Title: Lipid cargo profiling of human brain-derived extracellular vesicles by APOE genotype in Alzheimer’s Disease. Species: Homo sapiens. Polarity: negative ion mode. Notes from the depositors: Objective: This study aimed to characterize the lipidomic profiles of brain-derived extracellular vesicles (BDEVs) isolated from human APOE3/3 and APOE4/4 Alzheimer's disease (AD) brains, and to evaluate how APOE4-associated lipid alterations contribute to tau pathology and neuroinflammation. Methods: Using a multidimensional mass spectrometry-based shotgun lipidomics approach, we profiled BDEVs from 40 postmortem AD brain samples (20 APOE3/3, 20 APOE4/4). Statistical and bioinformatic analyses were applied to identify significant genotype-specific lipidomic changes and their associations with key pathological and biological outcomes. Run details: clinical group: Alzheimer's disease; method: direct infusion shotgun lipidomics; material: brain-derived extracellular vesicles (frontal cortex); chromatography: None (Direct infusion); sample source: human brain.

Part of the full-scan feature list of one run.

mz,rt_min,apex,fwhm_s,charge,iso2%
962.528,0.59,4.4e5,3,1,-
936.513,0.59,1.5e5,3,1,-
848.573,0.59,7.1e4,3,-,-
567.211,0.60,1.1e5,4,-,-
662.506,0.60,7.9e4,6,-,-
629.227,0.60,6.8e4,2,-,-
673.089,0.61,7.6e4,7,-,-
733.261,0.62,5.3e5,17,1,-
612.101,0.62,1.6e5,8,-,-
620.945,0.62,1.1e5,17,2,-
613.094,0.63,1.4e5,8,-,-
654.533,0.63,6.3e4,28,-,-
611.098,0.64,3.9e5,9,-,-
973.438,0.64,6.8e4,28,-,-
812.511,0.65,1.4e5,46,-,-
870.552,0.65,8.7e4,26,-,-
943.807,0.65,7.1e4,44,-,-
840.578,0.66,1.3e5,5,-,-
827.563,0.66,1.1e5,23,-,-
714.501,0.66,8.1e4,23,-,-
884.570,0.66,7.0e4,9,-,-
909.553,0.67,1.3e5,47,-,-
825.310,0.67,8.3e4,52,-,-
607.937,0.67,6.5e4,5,-,-
573.486,0.69,1.7e5,47,-,-
675.272,0.70,1.6e5,80,-,-
854.523,0.70,1.0e5,47,-,-
872.532,0.70,8.7e4,77,-,-
606.379,0.70,8.1e4,53,-,-
828.539,0.70,7.1e4,26,-,-
603.478,0.70,6.4e4,10,-,-
830.523,0.71,1.5e5,29,1,-
795.575,0.71,7.3e4,29,-,-
679.509,0.72,3.2e5,86,-,-
856.540,0.72,3.0e5,25,1,-
840.578,0.72,1.7e5,10,-,-
973.787,0.72,1.6e5,64,-,-
725.289,0.72,1.3e5,29,-,-
720.862,0.72,1.3e5,47,-,-
631.490,0.72,1.2e5,28,-,-
599.529,0.72,8.8e4,47,-,-
762.508,0.72,7.6e4,28,-,-
949.569,0.72,7.6e4,47,-,-
664.350,0.72,7.3e4,36,-,-
855.525,0.72,7.1e4,4,-,-
700.503,0.72,7.0e4,21,-,-
692.380,0.72,6.5e4,6,-,-
830.554,0.72,6.5e4,57,-,-
818.585,0.72,6.4e4,4,-,-
583.289,0.72,6.3e4,15,-,-
592.364,0.73,9.3e4,64,-,-
669.298,0.78,1.4e5,54,1,-
910.557,0.78,6.7e4,23,-,-
749.534,0.78,7.7e4,40,-,-
886.512,0.80,7.4e4,47,-,-
806.573,0.80,6.5e4,6,-,-
752.562,0.80,6.3e4,30,-,-
932.525,0.82,1.4e5,63,-,-
765.570,0.83,1.4e6,46,-,-
888.626,0.83,1.2e6,93,1,-
906.638,0.83,7.1e5,93,1,-
904.622,0.83,6.5e5,48,-,-
770.531,0.83,5.5e5,91,-,-
902.642,0.83,4.3e5,93,-,-
786.854,0.83,4.0e5,85,-,-
750.547,0.83,3.9e5,47,-,-
629.493,0.83,3.1e5,87,-,-
892.622,0.83,3.0e5,48,1,16
767.522,0.83,2.6e5,89,-,-
790.540,0.83,2.4e5,37,-,-
824.577,0.83,2.3e5,63,-,-
932.653,0.83,2.3e5,48,1,-
933.538,0.83,2.1e5,93,-,-
744.558,0.83,2.0e5,28,-,-
920.654,0.83,2.0e5,32,-,-
821.570,0.83,1.9e5,46,-,-
700.531,0.83,1.8e5,25,1,-
888.562,0.83,1.8e5,45,-,-
716.526,0.83,1.7e5,36,-,-
794.571,0.83,1.7e5,28,-,-
891.647,0.83,1.7e5,29,-,-
917.661,0.83,1.7e5,76,-,-
878.606,0.83,1.4e5,25,-,-
792.558,0.83,1.2e5,36,-,-
846.642,0.83,9.9e4,29,-,-
795.599,0.83,9.5e4,16,-,-
741.506,0.83,7.4e4,32,-,-
776.964,0.83,7.2e4,27,-,-
808.513,0.83,7.2e4,12,-,-
821.537,0.83,6.8e4,39,-,-
914.587,0.83,6.7e4,19,-,-
856.501,0.83,6.5e4,16,-,-
887.614,0.83,6.4e4,53,-,-
658.574,0.83,6.3e4,4,-,-
821.860,0.83,6.3e4,15,-,-
629.549,0.84,4.5e5,92,-,-
657.525,0.84,1.8e5,78,-,-
814.527,0.84,1.3e5,54,-,-
594.965,0.84,7.6e4,46,-,-
699.292,0.84,6.8e4,46,-,-
777.566,0.84,6.7e4,57,-,-
627.562,0.84,6.7e4,36,-,-
578.348,0.84,6.6e4,17,-,-
804.542,0.85,6.3e4,16,-,-
828.506,0.85,8.7e4,46,1,-
664.385,0.85,6.4e4,8,-,-
723.481,0.88,6.5e4,37,-,-
772.553,0.89,1.0e5,25,-,-
674.369,0.89,7.7e4,18,-,-
858.551,0.89,7.4e4,39,-,-
634.374,0.89,6.5e4,7,-,-
694.958,0.90,7.8e4,30,-,-
900.626,0.90,6.5e4,8,-,-
938.836,0.91,2.2e5,76,-,-
742.541,0.91,1.9e5,65,-,-
774.546,0.91,1.8e5,54,-,-
838.526,0.91,7.7e4,38,-,-
876.627,0.91,7.5e4,29,-,-
905.660,0.91,6.5e4,38,-,-
767.545,0.92,2.1e5,48,-,-
848.640,0.92,1.6e5,20,-,-
604.517,0.92,1.5e5,47,-,-
596.359,0.92,1.2e5,65,-,-
843.598,0.92,9.0e4,28,-,-
762.568,0.92,8.2e4,46,-,-
736.991,0.92,7.8e4,5,-,-
807.556,0.92,7.8e4,26,-,-
914.641,0.92,7.0e4,8,-,-
791.559,0.92,6.9e4,17,-,-
644.962,0.92,6.6e4,50,-,-
902.607,0.92,6.4e4,15,-,-
556.319,0.92,1.5e5,83,-,-
818.491,0.92,9.6e4,46,-,-
572.483,0.93,4.8e5,92,-,-
764.558,0.93,9.1e4,88,-,-
657.581,0.93,6.5e4,10,-,-
728.516,0.93,6.2e4,9,-,-
887.851,0.94,2.1e5,95,-,-
778.578,0.94,1.7e5,47,-,-
840.540,0.94,9.2e4,45,-,-
637.357,0.94,6.4e4,23,-,-
820.856,0.95,3.4e5,86,-,-
941.808,0.95,1.6e5,47,-,-
900.528,0.95,1.2e5,28,-,-
774.967,0.95,1.2e5,61,-,-
641.352,0.95,9.7e4,85,-,-
833.520,0.95,9.4e4,8,-,-
961.485,0.95,9.1e4,45,-,-
710.953,0.95,6.6e4,6,-,-
648.354,0.95,6.5e4,13,-,-
781.539,0.95,6.5e4,20,-,-
563.337,0.95,6.3e4,66,-,-
671.269,0.96,6.4e6,78,-,-
795.553,0.96,2.3e6,91,-,-
598.499,0.96,1.7e6,87,-,-
682.593,0.96,8.0e5,92,-,-
905.625,0.96,3.4e5,47,-,-
820.566,0.96,3.3e5,89,-,-
726.546,0.96,2.4e5,46,-,-
684.589,0.96,2.1e5,46,1,-
698.288,0.96,1.8e5,28,-,-
796.517,0.96,1.4e5,26,-,-
630.497,0.96,1.4e5,53,-,-
659.552,0.96,1.4e5,46,1,-
886.610,0.96,1.3e5,48,-,-
764.526,0.96,1.3e5,47,1,-
919.641,0.96,1.2e5,12,-,-
776.563,0.96,1.1e5,29,-,-
974.791,0.96,1.0e5,37,1,-
745.561,0.96,9.8e4,37,-,-
870.517,0.96,9.6e4,47,-,-
727.494,0.96,9.3e4,27,-,-
852.507,0.96,9.0e4,29,-,-
681.505,0.96,8.9e4,42,-,-
893.540,0.96,8.6e4,25,-,-
603.478,0.96,8.4e4,14,-,-
981.558,0.96,7.7e4,36,-,-
614.493,0.96,7.5e4,13,-,-
842.936,0.96,6.9e4,2,-,-
668.577,0.96,6.7e4,34,-,-
784.514,0.96,6.6e4,35,-,-
570.467,0.96,6.6e4,17,-,-
820.935,0.96,6.5e4,11,-,-
692.380,0.96,6.3e4,39,-,-
791.543,0.97,1.8e5,48,-,-
703.508,0.97,9.2e4,26,-,-
751.530,0.97,6.9e4,43,-,-
627.533,0.98,1.4e5,46,-,-
670.593,0.98,6.3e4,14,-,-
643.557,0.99,6.7e4,43,-,-
827.523,0.99,6.2e4,44,-,-
736.990,0.99,7.0e4,4,-,-
727.549,1.00,1.0e5,54,-,-
653.303,1.01,1.5e5,85,-,-
754.541,1.01,7.8e4,59,-,-
844.646,1.02,3.1e5,91,1,-
779.582,1.02,1.1e5,29,-,-
921.657,1.02,9.6e4,47,-,-
743.545,1.02,8.6e4,10,-,-
826.560,1.02,8.0e4,29,-,-
